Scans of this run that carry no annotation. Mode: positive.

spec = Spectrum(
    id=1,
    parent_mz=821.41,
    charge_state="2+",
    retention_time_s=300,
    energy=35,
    msms={478.40: 31, 648.41: 29, 668.22: 44, 668.90: 22, 677.10: 49, 682.50: 86, 691.05: 39, 725.06: 38, 733.45: 27, 739.31: 35, 799.25: 35, 804.25: 63, 804.97: 25, 812.41: 57, 813.14: 100, 1133.48: 45, 1134.55: 21, 1169.39: 54, 1226.52: 66, 1227.57: 38, 1246.59: 54, 1247.63: 30}
)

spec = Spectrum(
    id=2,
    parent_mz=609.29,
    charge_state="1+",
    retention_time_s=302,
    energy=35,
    msms={174.11: 3, 195.12: 13, 224.12: 2, 236.23: 6, 365.26: 14, 368.22: 11, 395.23: 3, 397.20: 94, 434.18: 3, 436.20: 12, 448.21: 100, 577.26: 22, 591.28: 3, 592.29: 3}
)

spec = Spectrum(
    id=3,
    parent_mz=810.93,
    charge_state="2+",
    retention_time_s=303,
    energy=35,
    msms={308.21: 2, 665.93: 10, 666.53: 7, 679.85: 36, 680.51: 24, 722.59: 13, 727.68: 6, 736.58: 100, 737.46: 10, 773.34: 5, 788.15: 17, 792.79: 3, 793.58: 8, 801.61: 5, 992.92: 3, 994.43: 5, 1065.51: 8, 1066.48: 3, 1164.53: 19, 1165.55: 10, 1221.58: 9, 1222.58: 5}
)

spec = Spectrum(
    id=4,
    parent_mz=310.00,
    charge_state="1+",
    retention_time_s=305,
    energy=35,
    msms={175.07: 3, 177.05: 5, 202.05: 11, 203.96: 18, 208.06: 4, 209.09: 5, 210.13: 2, 211.16: 3, 225.04: 2, 240.05: 3, 244.02: 28, 245.19: 6, 246.07: 56, 247.14: 9, 267.91: 53, 282.00: 100}
)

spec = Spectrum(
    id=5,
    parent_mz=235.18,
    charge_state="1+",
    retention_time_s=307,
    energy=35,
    msms={86.08: 100}
)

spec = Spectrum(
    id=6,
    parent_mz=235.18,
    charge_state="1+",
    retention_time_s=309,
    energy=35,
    msms={86.09: 100}
)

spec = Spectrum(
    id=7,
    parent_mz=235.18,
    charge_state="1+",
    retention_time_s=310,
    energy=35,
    msms={86.10: 100}
)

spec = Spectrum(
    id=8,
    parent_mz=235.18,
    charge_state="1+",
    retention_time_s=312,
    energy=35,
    msms={86.09: 100}
)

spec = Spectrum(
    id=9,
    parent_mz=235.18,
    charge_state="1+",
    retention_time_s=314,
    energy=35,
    msms={86.11: 100}
)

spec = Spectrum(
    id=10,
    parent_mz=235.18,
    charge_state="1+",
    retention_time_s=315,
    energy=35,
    msms={86.07: 100}
)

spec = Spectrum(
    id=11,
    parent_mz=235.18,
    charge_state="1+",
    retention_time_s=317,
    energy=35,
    msms={86.09: 100}
)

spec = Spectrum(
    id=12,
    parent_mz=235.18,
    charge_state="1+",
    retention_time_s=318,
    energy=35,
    msms={86.09: 100}
)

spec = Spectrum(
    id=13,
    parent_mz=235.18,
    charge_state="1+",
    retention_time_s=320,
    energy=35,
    msms={86.09: 100}
)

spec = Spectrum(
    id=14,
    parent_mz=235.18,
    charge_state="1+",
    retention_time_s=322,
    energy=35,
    msms={86.16: 100}
)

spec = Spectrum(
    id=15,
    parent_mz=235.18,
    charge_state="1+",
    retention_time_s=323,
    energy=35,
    msms={86.09: 100}
)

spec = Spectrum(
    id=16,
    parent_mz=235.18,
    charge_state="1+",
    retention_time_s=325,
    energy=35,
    msms={86.09: 100}
)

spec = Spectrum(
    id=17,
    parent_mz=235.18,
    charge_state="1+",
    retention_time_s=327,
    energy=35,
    msms={86.09: 100}
)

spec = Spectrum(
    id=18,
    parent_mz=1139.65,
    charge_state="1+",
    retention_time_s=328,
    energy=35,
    msms={1010.53: 4, 1053.57: 3, 1081.59: 100, 1082.58: 3, 1111.63: 3, 1121.60: 38}
)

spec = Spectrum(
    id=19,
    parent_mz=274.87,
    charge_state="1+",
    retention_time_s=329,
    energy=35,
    msms={122.97: 32, 190.91: 100, 206.90: 54}
)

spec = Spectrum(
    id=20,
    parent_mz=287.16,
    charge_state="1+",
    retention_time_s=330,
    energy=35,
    msms={153.36: 19, 157.11: 11, 161.21: 11, 165.21: 13, 177.00: 25, 212.95: 13, 219.03: 16, 241.12: 28, 242.99: 100, 259.19: 56, 269.16: 31, 270.03: 17}
)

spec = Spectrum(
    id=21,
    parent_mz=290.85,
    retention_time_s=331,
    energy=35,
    msms={122.99: 3, 206.86: 100}
)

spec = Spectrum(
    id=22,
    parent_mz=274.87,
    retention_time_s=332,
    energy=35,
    msms={123.00: 33, 190.89: 100, 206.95: 58}
)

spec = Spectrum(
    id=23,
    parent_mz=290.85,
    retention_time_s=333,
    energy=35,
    msms={122.99: 3, 206.85: 100}
)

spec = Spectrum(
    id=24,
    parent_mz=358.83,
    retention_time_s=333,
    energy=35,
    msms={206.95: 2, 274.82: 100, 290.75: 16}
)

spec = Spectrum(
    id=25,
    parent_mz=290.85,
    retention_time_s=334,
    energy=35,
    msms={122.90: 3, 206.87: 100}
)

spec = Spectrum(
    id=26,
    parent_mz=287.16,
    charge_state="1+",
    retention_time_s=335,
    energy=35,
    msms={86.24: 4, 123.07: 4, 124.20: 5, 125.04: 7, 157.00: 5, 169.02: 4, 174.74: 7, 185.23: 48, 186.09: 100, 196.17: 5, 197.39: 5, 203.08: 4, 212.96: 12, 215.15: 9, 223.14: 9, 230.11: 5, 241.09: 4, 242.08: 4, 242.99: 17, 257.92: 4, 259.10: 15, 269.12: 27}
)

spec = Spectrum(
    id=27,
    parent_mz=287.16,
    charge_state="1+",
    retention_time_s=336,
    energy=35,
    msms={130.35: 3, 142.34: 3, 152.33: 3, 156.87: 5, 168.14: 3, 185.12: 32, 186.15: 100, 190.63: 5, 197.07: 12, 199.06: 3, 203.19: 5, 212.98: 17, 219.28: 3, 222.94: 4, 229.07: 5, 241.17: 17, 242.97: 18, 245.17: 6, 245.99: 5, 248.66: 2, 259.19: 11, 269.21: 22}
)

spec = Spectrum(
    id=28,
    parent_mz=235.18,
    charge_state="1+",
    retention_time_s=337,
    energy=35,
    msms={86.08: 100}
)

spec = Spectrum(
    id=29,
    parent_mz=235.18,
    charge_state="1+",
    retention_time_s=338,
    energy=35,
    msms={86.11: 100}
)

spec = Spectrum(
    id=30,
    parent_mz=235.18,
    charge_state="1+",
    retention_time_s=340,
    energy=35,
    msms={86.08: 100}
)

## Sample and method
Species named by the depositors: Jatropha curcas
Acquired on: LTQ-FT (Thermo Fisher Scientific)
Sample: tissue: leaf; organism: Jatropha curcas; isolate: KDRI2022_MSR1_SSP003
Project: Jatropha curcas leaf metabolite analysis
Repository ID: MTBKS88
